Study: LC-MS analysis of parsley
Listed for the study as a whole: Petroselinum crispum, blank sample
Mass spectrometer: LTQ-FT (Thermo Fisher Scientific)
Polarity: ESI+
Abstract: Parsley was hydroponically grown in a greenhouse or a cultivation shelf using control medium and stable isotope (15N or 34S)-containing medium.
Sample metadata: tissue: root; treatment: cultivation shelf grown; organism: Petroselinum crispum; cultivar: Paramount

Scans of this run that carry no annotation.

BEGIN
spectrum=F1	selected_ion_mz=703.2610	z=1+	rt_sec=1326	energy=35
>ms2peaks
  686.0098  100%
  675.1805  70%
  642.1412  50%
  640.8864  43%
  612.7037  53%
  611.1530  28%
  573.1229  38%
  422.1181  23%
  363.1475  84%
  286.9032  31%
END

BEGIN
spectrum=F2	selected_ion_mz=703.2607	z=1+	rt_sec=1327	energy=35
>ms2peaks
  657.6976  13%
  612.1030  36%
  539.1497  38%
  532.6827  70%
  531.8542  100%
  531.1612  98%
  521.7639  79%
  511.8996  16%
  503.3577  14%
  394.9575  19%
  372.2585  27%
  296.0840  43%
END

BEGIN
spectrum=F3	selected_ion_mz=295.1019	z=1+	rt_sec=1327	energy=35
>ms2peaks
  277.0454  100%
  271.2213  12%
  259.1660  98%
  254.9309  7%
  250.2993  9%
  249.0850  23%
  240.9910  49%
  222.8776  11%
  216.8815  8%
  205.0531  36%
  190.9963  4%
  187.1338  5%
  174.9955  24%
  168.9876  12%
  162.9381  7%
  144.9590  46%
  132.9846  47%
  127.0603  11%
  114.8953  79%
  97.0373  39%
END

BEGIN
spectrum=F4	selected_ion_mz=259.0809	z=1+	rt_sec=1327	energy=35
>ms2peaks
  241.1446  38%
  240.0714  40%
  231.1836  8%
  229.0516  13%
  217.9511  27%
  215.0356  10%
  213.1301  11%
  184.9931  6%
  175.1659  5%
  145.9623  10%
  129.9506  100%
  128.9897  29%
  96.9358  5%
  83.9438  5%
END

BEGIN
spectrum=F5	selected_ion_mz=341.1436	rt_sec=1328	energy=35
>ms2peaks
  317.8431  19%
  299.9410  100%
END

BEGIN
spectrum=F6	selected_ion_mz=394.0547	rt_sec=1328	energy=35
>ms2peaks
  364.1159  100%
END

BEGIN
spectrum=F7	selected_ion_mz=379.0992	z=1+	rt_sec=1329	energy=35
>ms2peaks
  370.2712  6%
  365.2094  5%
  362.3496  7%
  361.1729  29%
  346.7443  7%
  345.1976  9%
  343.2213  13%
  335.2043  7%
  333.8940  6%
  333.2169  11%
  331.2774  8%
  330.1525  9%
  321.3949  6%
  319.1154  14%
  313.0891  5%
  304.8493  8%
  288.7619  6%
  277.9089  6%
  277.0042  6%
  275.9925  4%
  261.0125  5%
  249.1422  5%
  247.0074  100%
  232.0926  7%
  226.2249  4%
  205.1676  5%
  177.8195  10%
END

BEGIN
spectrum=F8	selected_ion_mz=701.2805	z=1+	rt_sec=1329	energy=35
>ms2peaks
  684.8804  34%
  655.5332  43%
  532.6134  91%
  520.3270  20%
  498.3026  25%
  477.1813  14%
  395.1113  11%
  363.2504  20%
  361.6949  100%
  357.2355  64%
END

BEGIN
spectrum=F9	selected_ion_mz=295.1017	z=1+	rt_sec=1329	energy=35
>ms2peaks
  277.1592  69%
  271.1721  14%
  259.0013  100%
  255.0378  9%
  249.2831  10%
  241.0095  40%
  223.0862  4%
  217.0367  5%
  214.0096  5%
  204.9661  11%
  175.0219  18%
  169.0596  9%
  163.0115  5%
  160.9725  7%
  145.0150  48%
  132.9529  39%
  127.0283  6%
  115.0039  75%
  97.0071  36%
END

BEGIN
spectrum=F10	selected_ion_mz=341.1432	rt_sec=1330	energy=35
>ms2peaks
  317.8239  18%
  299.9742  100%
END

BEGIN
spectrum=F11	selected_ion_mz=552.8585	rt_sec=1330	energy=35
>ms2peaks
  535.1528  100%
  534.1485  96%
  508.3238  20%
  507.5906  9%
  505.9553  28%
  489.9030  13%
  455.2781  35%
  453.1491  15%
  448.2138  20%
  447.2143  28%
  438.6582  24%
  428.4255  12%
  420.0723  67%
  419.0865  10%
  400.1157  33%
  389.9603  16%
  383.0923  16%
  379.0355  37%
  375.2476  33%
  374.1479  55%
  365.1020  47%
  363.2230  11%
  361.1716  5%
  360.1580  43%
  357.8339  18%
  344.2104  35%
  341.4101  29%
  334.8558  22%
  330.1429  6%
  326.0009  13%
  306.1282  15%
  294.1931  35%
  271.9721  17%
  267.0385  13%
  182.2180  5%
END

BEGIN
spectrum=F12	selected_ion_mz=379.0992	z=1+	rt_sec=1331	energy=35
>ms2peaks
  370.2376  23%
  369.1653  5%
  361.2318  53%
  359.6564  5%
  344.3618  10%
  343.1367  20%
  335.0757  5%
  331.0502  27%
  323.0340  10%
  321.1551  6%
  319.0732  8%
  315.0761  4%
  307.2672  5%
  305.1513  26%
  301.0956  4%
  297.1673  5%
  265.0323  11%
  247.1528  100%
  246.2682  14%
  242.0186  4%
  208.0840  4%
  168.9362  5%
  160.1400  7%
END

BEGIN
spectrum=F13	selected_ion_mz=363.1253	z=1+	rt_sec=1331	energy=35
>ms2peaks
  353.2549  9%
  346.9280  14%
  345.1753  52%
  344.0996  12%
  342.2230  6%
  340.0764  10%
  336.2593  7%
  333.1087  84%
  321.9099  6%
  320.0605  6%
  317.8209  6%
  316.9471  28%
  315.0272  51%
  309.1386  7%
  303.1646  6%
  302.1567  5%
  299.0884  18%
  296.1416  37%
  292.2866  11%
  282.1069  14%
  281.2703  11%
  275.1454  28%
  274.3114  26%
  273.1294  33%
  245.1911  6%
  235.2711  10%
  233.9491  5%
  231.1614  100%
  229.9946  12%
  229.1425  37%
  218.0483  10%
  214.9523  9%
  200.1535  5%
  199.0002  16%
  187.7897  5%
  181.9615  6%
END

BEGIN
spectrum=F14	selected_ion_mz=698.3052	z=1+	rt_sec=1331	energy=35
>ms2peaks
  567.3369  7%
  530.1803  100%
  468.4863  5%
  360.2413  39%
END

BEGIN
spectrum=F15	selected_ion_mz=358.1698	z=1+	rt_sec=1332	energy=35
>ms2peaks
  342.9447  66%
  341.8664  54%
  341.1840  14%
  340.3608  4%
  337.2851  15%
  324.9993  51%
  324.2891  20%
  316.1520  11%
  314.1405  6%
  306.9208  8%
  297.0984  44%
  295.9568  48%
  294.7365  26%
  294.1318  100%
  289.0321  14%
  277.1528  4%
  271.2693  42%
  260.7925  8%
  259.7878  22%
  256.1216  6%
  250.2159  6%
  210.0108  4%
  208.7682  5%
  198.0371  5%
  133.0078  5%
END

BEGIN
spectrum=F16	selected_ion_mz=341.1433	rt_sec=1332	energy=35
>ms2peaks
  317.9026  13%
  299.9850  100%
END

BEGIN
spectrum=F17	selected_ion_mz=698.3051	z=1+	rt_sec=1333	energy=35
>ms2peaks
  621.7499  32%
  612.3434  59%
  595.3793  65%
  593.4387  100%
  567.1524  12%
  566.4976  52%
  495.4523  21%
  313.1996  48%
END

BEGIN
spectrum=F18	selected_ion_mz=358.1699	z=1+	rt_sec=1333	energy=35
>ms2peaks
  350.8600  5%
  341.8808  44%
  340.6848  100%
  339.0353  5%
  312.9830  9%
  296.0205  95%
  295.1659  96%
  259.8405  38%
  258.9495  34%
  209.8293  17%
  208.7767  16%
  114.9563  15%
END

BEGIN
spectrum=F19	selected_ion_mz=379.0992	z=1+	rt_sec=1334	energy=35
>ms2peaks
  361.1815  23%
  360.2025  19%
  344.2572  4%
  343.1884  14%
  333.0536  10%
  330.8053  8%
  321.1345  7%
  319.1462  12%
  313.0301  8%
  306.3169  4%
  305.0887  14%
  264.8979  24%
  260.1008  7%
  249.8250  12%
  247.0803  100%
  222.9913  5%
  215.8064  5%
  201.0173  9%
  181.1544  6%
  177.9340  12%
END

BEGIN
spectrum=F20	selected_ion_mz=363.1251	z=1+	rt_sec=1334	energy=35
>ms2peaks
  345.9253  9%
  344.9889  38%
  344.1571  8%
  342.0860  6%
  341.0048  14%
  334.1138  7%
  333.1258  73%
  327.7646  6%
  327.0945  16%
  320.3509  8%
  319.2333  7%
  318.3110  8%
  317.0785  41%
  316.1629  9%
  315.2445  40%
  309.3825  5%
  298.9066  4%
  296.3107  4%
  288.8659  7%
  275.1924  67%
  272.9996  44%
  257.7384  8%
  254.9118  9%
  249.1684  6%
  231.2086  100%
  229.1901  21%
  227.1786  6%
  188.8152  9%
END

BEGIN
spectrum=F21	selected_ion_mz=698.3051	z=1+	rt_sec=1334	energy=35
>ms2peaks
  654.5135  5%
  530.1929  100%
  360.1638  30%
  358.1534  4%
END

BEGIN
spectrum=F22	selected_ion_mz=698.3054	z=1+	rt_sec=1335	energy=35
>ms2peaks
  654.1746  63%
  652.1732  55%
  631.8830  100%
  607.1347  81%
  330.0144  45%
END

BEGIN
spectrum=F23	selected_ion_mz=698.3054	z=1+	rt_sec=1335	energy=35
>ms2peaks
  680.8926  100%
  652.9844  93%
  630.7407  62%
  578.1143  33%
  294.0201  9%
END

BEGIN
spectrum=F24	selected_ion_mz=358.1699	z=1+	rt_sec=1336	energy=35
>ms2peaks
  341.8213  52%
  312.9525  11%
  295.9662  100%
  294.9938  62%
  294.3424  16%
  259.7960  43%
  209.7915  6%
  208.9073  9%
  178.8206  6%
  115.0097  8%
END

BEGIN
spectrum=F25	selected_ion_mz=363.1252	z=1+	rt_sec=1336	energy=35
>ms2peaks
  354.2675  14%
  345.8186  11%
  345.1042  97%
  344.2060  68%
  333.0572  81%
  326.8895  46%
  322.2349  8%
  320.3208  27%
  318.1614  12%
  317.1663  79%
  316.2818  35%
  315.0847  80%
  308.2490  8%
  305.1409  11%
  303.3132  13%
  299.2387  10%
  296.2733  49%
  288.0962  8%
  281.9201  12%
  281.1085  23%
  275.1921  94%
  274.1841  46%
  273.1682  71%
  265.1791  8%
  257.0259  18%
  252.1308  21%
  249.1236  17%
  244.8310  15%
  233.0249  33%
  231.0639  100%
  229.1005  89%
  221.2469  11%
  214.8004  13%
  213.8490  11%
  201.0617  20%
  180.9436  13%
END

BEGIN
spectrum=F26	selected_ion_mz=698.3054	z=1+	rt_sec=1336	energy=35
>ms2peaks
  530.1851  100%
  360.2928  45%
END

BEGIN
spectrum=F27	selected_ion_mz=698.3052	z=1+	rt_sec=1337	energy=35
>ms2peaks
  651.8242  56%
  634.1774  14%
  566.4066  54%
  564.2931  41%
  522.0231  15%
  511.5209  42%
  399.2020  32%
  369.1982  100%
  285.0109  39%
END

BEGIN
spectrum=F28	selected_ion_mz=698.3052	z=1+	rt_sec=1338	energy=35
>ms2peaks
  681.5225  56%
  600.7236  100%
  579.1848  16%
  537.0049  13%
  525.5897  35%
  507.3843  19%
  365.4380  21%
END

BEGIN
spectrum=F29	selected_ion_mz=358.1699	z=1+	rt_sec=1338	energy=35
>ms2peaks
  341.9771  41%
  341.2036  39%
  340.4111  33%
  339.3914  4%
  313.0997  6%
  295.9952  100%
  294.8371  79%
  259.9578  26%
  258.7782  30%
  209.8013  5%
  208.7794  15%
  151.0950  5%
  114.8527  5%
END

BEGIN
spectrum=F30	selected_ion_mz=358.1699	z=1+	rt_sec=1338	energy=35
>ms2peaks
  342.7715  56%
  337.0673  9%
  324.8944  43%
  324.0648  6%
  316.2395  15%
  306.8006  8%
  297.0537  26%
  296.1755  38%
  295.3575  9%
  294.2648  100%
  288.9078  4%
  272.0481  7%
  271.1704  33%
  260.8775  9%
  259.9207  13%
  258.9120  10%
  256.0975  8%
  228.1619  5%
  180.1288  6%
  132.9558  5%
  115.0361  5%
END
